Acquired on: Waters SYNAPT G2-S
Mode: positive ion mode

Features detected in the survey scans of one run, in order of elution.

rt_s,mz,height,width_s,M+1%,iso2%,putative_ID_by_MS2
272,147.117,2.0e3,16,-,-,
272,131.086,1.8e3,16,-,-,
272,119.086,1.8e3,16,-,-,
277,429.173,3.2e4,21,20,-,
277,433.204,4.6e3,21,-,-,
277,149.133,2.7e3,13,-,-,
277,469.203,2.4e3,28,-,-,
277,195.138,1.8e3,21,-,-,
289,369.152,4.2e5,12,15,-,
289,193.063,2.5e4,12,16,-,
289,311.149,2.4e4,12,-,-,
289,391.134,1.9e4,16,-,-,
289,293.138,1.5e4,16,17,-,
289,184.058,9.7e3,12,-,-,
289,135.118,9.6e3,12,-,-,
289,265.144,8.1e3,20,-,-,
289,107.086,6.8e3,16,-,-,
289,247.133,6.1e3,12,-,-,
289,431.122,5.6e3,12,26,-,
289,153.128,4.6e3,24,-,-,
289,283.155,4.4e3,20,-,-,
289,330.227,4.3e3,12,-,-,
289,285.185,4.1e3,12,-,-,
289,286.201,3.1e3,20,-,-,
292,545.284,3.0e3,23,56,-,
297,479.118,4.2e3,24,-,-,
297,165.091,1.7e3,25,-,-,
297,121.066,1.7e3,16,-,-,
300,411.163,2.2e3,16,-,-,
300,163.076,2.0e3,13,-,-,
305,137.988,3.9e3,226,-,-,
305,537.230,1.7e3,16,-,-,
308,303.087,1.1e5,12,16,-,
308,501.100,3.1e4,12,23,-,
308,267.121,2.2e4,16,14,-,
308,369.152,1.8e4,13,16,-,
308,449.178,1.0e4,16,-,-,
308,177.055,5.0e3,16,-,-,
308,195.913,4.3e3,97,-,-,
308,153.019,4.2e3,28,-,-,
308,532.029,3.2e3,23,-,-,
308,523.081,2.8e3,23,-,-,
308,151.076,2.8e3,16,-,-,
308,461.108,2.6e3,33,-,-,
308,209.117,2.5e3,16,-,-,
308,179.035,2.0e3,23,-,-,
308,573.054,1.9e3,20,-,-,
313,325.068,8.1e3,20,-,-,
313,181.087,2.3e3,20,-,-,
313,190.934,2.3e3,97,-,-,
320,268.911,2.0e3,148,-,-,
325,233.078,2.6e3,28,-,-,
328,286.202,6.9e5,16,14,-,
328,227.128,2.4e4,23,-,-,
328,308.184,4.9e3,28,-,-,
328,249.111,4.6e3,20,-,-,
328,407.167,2.3e3,12,-,-,
328,121.029,1.8e3,20,-,-,
328,235.171,1.6e3,20,-,-,
333,567.297,3.3e3,25,46,-,
333,223.095,2.1e3,16,-,-,
336,463.157,1.2e5,20,-,-,
336,151.076,3.8e4,20,-,-,
336,247.133,1.4e4,23,-,-,C15H19O3+
336,265.143,5.3e3,28,-,-,
336,123.081,4.1e3,33,-,-,
341,113.964,2.9e3,229,-,-,
345,589.311,9.3e3,12,57,-,
345,407.132,1.7e3,28,-,-,
348,371.168,1.4e4,20,-,-,
348,345.188,1.9e3,15,-,-,
353,611.324,1.7e4,12,63,-,
353,328.212,9.3e3,32,-,-,
353,267.122,8.1e3,24,-,-,
353,303.086,7.9e3,20,-,-,
353,125.097,4.3e3,17,-,-,
353,207.102,2.3e3,17,-,-,
356,633.337,1.8e4,13,64,-,
356,369.152,1.2e4,21,-,-,
361,469.205,2.0e4,17,-,-,
361,450.176,9.1e3,21,-,-,
361,566.265,7.1e3,29,-,-,
361,341.121,6.4e3,20,-,-,
361,493.206,5.1e3,17,-,-,
361,515.189,4.7e3,17,-,-,
361,513.174,4.4e3,24,-,-,
361,423.164,4.0e3,13,-,-,
361,298.202,3.3e3,17,-,-,
361,467.189,2.9e3,24,-,-,
361,293.172,2.9e3,32,-,-,
361,411.200,2.5e3,29,-,-,
361,223.096,2.2e3,24,-,-,
361,507.157,2.1e3,20,-,-,
361,127.112,1.7e3,24,-,-,
365,330.228,9.6e4,13,18,4,
365,288.217,5.6e4,20,-,-,
365,165.091,1.5e4,17,-,-,
365,372.238,8.7e3,13,-,-,
365,454.207,7.7e3,17,-,-,
365,151.076,7.1e3,25,-,-,
365,287.126,7.0e3,25,-,-,
365,229.143,4.6e3,17,-,-,
365,247.133,4.4e3,25,-,-,
365,293.136,3.9e3,20,-,-,
365,203.107,3.1e3,25,-,-,
365,229.123,2.2e3,42,-,-,
365,245.117,1.9e3,25,-,-,
365,435.160,1.8e3,17,-,-,
369,253.144,8.4e4,20,-,-,
369,308.186,5.6e4,15,17,-,
369,275.126,2.4e4,15,-,-,
369,151.112,7.8e3,29,-,-,
369,249.111,5.3e3,15,-,-,
369,455.188,4.0e3,32,-,-,
369,489.248,3.8e3,29,-,-,
369,385.146,2.7e3,20,-,-,
373,310.202,1.3e6,25,15,-,
373,145.065,1.1e5,17,-,-,
373,464.191,4.8e4,25,-,-,C23H30NO9+
373,251.128,3.1e4,25,-,-,
373,565.261,2.9e4,12,-,-,
373,485.142,2.6e4,20,-,-,
373,115.055,2.5e4,17,-,-,
373,463.159,1.9e4,25,21,-,
373,163.076,1.7e4,20,-,-,
373,273.110,1.1e4,34,19,-,
373,117.070,1.1e4,20,-,-,
373,313.216,1.0e4,25,-,-,
373,119.086,6.6e3,17,-,-,
373,131.086,4.6e3,29,-,-,
373,507.258,4.5e3,29,-,-,
373,217.159,4.4e3,20,-,-,
373,525.268,3.1e3,24,-,-,
373,291.120,2.7e3,29,-,-,
373,471.222,2.0e3,25,-,-,
373,159.117,1.9e3,62,-,-,
373,507.187,1.8e3,24,-,-,
373,581.233,1.7e3,24,-,-,
377,300.217,2.2e5,20,-,-,
377,223.170,6.4e3,29,-,-,
377,274.144,4.8e3,24,-,-,
377,263.126,3.8e3,24,-,-,
377,479.186,3.6e3,29,-,-,
377,161.097,2.7e3,20,-,-,
377,187.148,2.2e3,24,-,-,
377,105.070,2.0e3,37,-,-,
381,347.222,4.0e4,25,-,-,
381,411.163,6.4e3,17,-,-,
381,437.178,4.6e3,29,-,-,
381,133.102,4.0e3,24,-,-,
381,299.201,3.1e3,20,-,-,
381,235.132,3.0e3,20,-,-,
381,217.032,3.0e3,41,-,-,
381,281.136,3.0e3,29,-,-,
381,409.147,2.6e3,20,-,-,
381,145.102,2.5e3,36,-,-,
381,317.211,2.3e3,20,-,-,
381,261.148,1.9e3,33,-,-,
381,323.183,1.6e3,37,-,-,
385,365.121,3.5e4,17,15,-,
385,358.259,2.0e4,22,-,-,
385,477.174,1.2e4,17,-,-,
385,430.295,1.1e4,37,-,-,
385,412.285,1.1e4,17,-,-,
385,271.206,1.0e4,22,-,-,
385,253.196,9.8e3,17,-,-,
385,505.240,7.9e3,20,-,-,
385,149.097,7.6e3,24,-,-,
385,121.102,7.4e3,24,-,-,
385,233.117,6.4e3,29,-,-,
385,189.090,5.4e3,22,-,-,
385,165.092,4.3e3,17,-,-,
385,191.107,3.7e3,41,-,-,
385,137.060,3.3e3,32,-,-,
385,337.253,2.4e3,49,-,-,
385,387.103,2.3e3,22,-,-,
385,285.184,2.2e3,37,-,-,
385,171.118,1.7e3,25,-,-,
390,199.022,7.7e3,20,-,-,
390,293.136,3.7e3,17,-,-,
390,147.081,2.6e3,17,-,-,
390,333.243,2.1e3,25,-,-,
390,327.143,1.8e3,20,-,-,
390,351.215,1.6e3,29,-,-,
393,287.201,3.1e4,32,-,-,
393,367.136,2.4e4,20,19,-,
393,413.178,2.1e4,17,21,-,
393,549.266,9.8e3,24,32,-,
393,351.141,8.9e3,17,-,-,
393,453.209,5.7e3,25,-,-,
393,389.119,3.8e3,17,-,-,
393,269.190,3.3e3,36,-,-,
393,453.173,2.8e3,29,-,-,
393,201.164,2.3e3,25,-,-,
393,427.194,2.0e3,20,-,-,
393,172.977,2.0e3,45,-,-,
393,529.261,1.8e3,24,-,-,
398,302.233,3.9e4,15,21,-,
398,491.189,1.4e4,29,-,-,
398,135.117,8.8e3,15,-,-,
